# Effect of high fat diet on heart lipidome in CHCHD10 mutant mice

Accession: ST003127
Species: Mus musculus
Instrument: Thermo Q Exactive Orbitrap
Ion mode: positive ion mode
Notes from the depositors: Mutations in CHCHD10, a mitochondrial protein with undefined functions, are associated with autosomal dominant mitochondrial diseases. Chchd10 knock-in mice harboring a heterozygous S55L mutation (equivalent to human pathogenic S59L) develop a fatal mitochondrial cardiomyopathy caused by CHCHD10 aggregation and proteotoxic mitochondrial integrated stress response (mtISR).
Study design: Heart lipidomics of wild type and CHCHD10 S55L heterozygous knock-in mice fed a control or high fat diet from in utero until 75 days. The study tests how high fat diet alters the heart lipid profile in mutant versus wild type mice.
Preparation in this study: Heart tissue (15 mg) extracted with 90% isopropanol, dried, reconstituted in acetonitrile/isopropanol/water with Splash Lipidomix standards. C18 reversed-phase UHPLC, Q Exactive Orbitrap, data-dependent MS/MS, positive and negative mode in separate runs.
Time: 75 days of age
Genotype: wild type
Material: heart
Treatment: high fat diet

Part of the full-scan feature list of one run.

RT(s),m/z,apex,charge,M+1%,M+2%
118,626.9964,4.1e5,-,-,-
118,481.9487,4.0e5,-,-,-
118,587.8303,3.9e5,-,-,-
118,416.9173,3.9e5,-,-,-
118,631.8582,3.6e5,-,-,-
118,571.8567,3.6e5,-,-,-
118,644.9189,3.5e5,-,-,-
118,642.9694,3.3e5,-,-,-
118,438.8363,3.3e5,-,-,-
118,516.9808,3.2e5,-,-,-
118,432.8912,3.2e5,-,-,-
118,486.0068,3.2e5,-,-,-
118,271.1371,3.0e5,-,-,-
118,611.0219,3.0e5,-,-,-
118,258.0638,2.9e5,-,-,-
118,647.8320,2.9e5,-,-,-
118,460.0145,2.8e5,-,-,-
119,435.9885,3.5e6,1,9,18
119,398.0327,2.7e6,-,-,-
119,262.1645,2.6e6,1,12,-
119,414.0066,2.4e6,-,-,-
119,473.9445,2.2e6,-,-,-
119,523.0476,2.2e6,-,-,-
119,451.9625,1.9e6,1,13,24
119,329.0254,1.8e6,-,-,-
119,344.9993,1.7e6,1,12,16
119,251.0362,1.6e6,-,-,-
119,422.1387,1.5e6,1,22,-
119,442.0433,1.5e6,-,-,-
119,454.0398,1.4e6,1,16,-
119,322.0545,1.4e6,-,-,-
119,457.9705,1.4e6,-,-,-
119,262.1282,1.3e6,1,18,-
119,366.9010,1.2e6,-,-,-
119,458.0170,1.2e6,-,-,-
119,420.0144,1.2e6,-,-,-
119,310.9739,1.1e6,-,-,-
119,576.9770,1.0e6,-,-,-
119,620.9410,1.0e6,-,-,-
119,282.0482,1.0e6,-,-,-
119,527.8746,9.4e5,-,-,-
119,636.9148,9.2e5,-,-,-
119,561.0030,8.8e5,-,-,-
119,404.0874,8.7e5,-,-,-
119,674.8707,7.9e5,-,-,-
119,686.0173,7.2e5,-,-,-
119,438.0662,6.9e5,1,36,-
119,321.2014,6.6e5,-,-,-
119,470.0140,6.5e5,-,-,-
119,326.9478,6.4e5,-,-,-
119,598.9589,6.4e5,-,-,-
119,605.0140,6.2e5,-,-,-
119,420.0610,5.8e5,-,-,-
119,582.9848,5.8e5,-,-,-
119,313.0514,5.7e5,-,-,-
119,723.9735,5.6e5,-,-,-
119,811.0323,5.6e5,-,-,-
119,376.0505,5.1e5,-,-,-
119,701.9914,5.1e5,-,-,-
119,426.0692,5.1e5,-,-,-
119,475.9417,4.9e5,-,-,-
119,545.0759,4.7e5,-,-,-
119,848.9883,4.7e5,-,-,-
119,273.0179,4.7e5,-,-,-
119,288.9920,4.6e5,-,-,-
119,773.0768,4.6e5,-,-,-
119,604.9672,4.5e5,-,-,-
119,589.0405,4.4e5,-,-,-
119,476.0218,4.3e5,-,-,-
119,529.8715,4.3e5,-,-,-
119,870.9708,4.3e5,-,-,-
119,545.0291,4.2e5,-,-,-
119,660.8943,4.2e5,-,-,-
119,410.1421,4.2e5,-,-,-
119,491.9958,4.2e5,-,-,-
119,416.0026,4.1e5,-,-,-
119,567.0577,3.9e5,-,-,-
119,296.0197,3.9e5,-,-,-
119,673.3398,3.9e5,-,-,-
119,266.0743,3.9e5,-,-,-
119,707.9990,3.8e5,-,-,-
119,614.9322,3.8e5,-,-,-
119,692.0725,3.7e5,-,-,-
119,507.1206,3.7e5,-,-,-
119,676.8679,3.5e5,-,-,-
119,279.0728,3.4e5,-,-,-
119,386.9421,3.4e5,-,-,-
119,459.9671,3.4e5,-,-,-
119,300.0839,3.3e5,-,-,-
119,300.7790,2.9e5,-,-,-
119,690.8443,2.8e5,-,-,-
120,269.0876,6.9e6,1,12,-
120,539.0213,3.0e6,1,13,24
120,559.1501,9.7e5,1,10,-
120,501.0656,8.5e5,-,-,-
120,284.0986,8.3e5,-,-,-
120,332.0959,7.4e5,-,-,-
120,438.1128,7.3e5,-,-,-
120,537.1684,6.2e5,-,-,-
120,666.1130,6.0e5,-,-,-
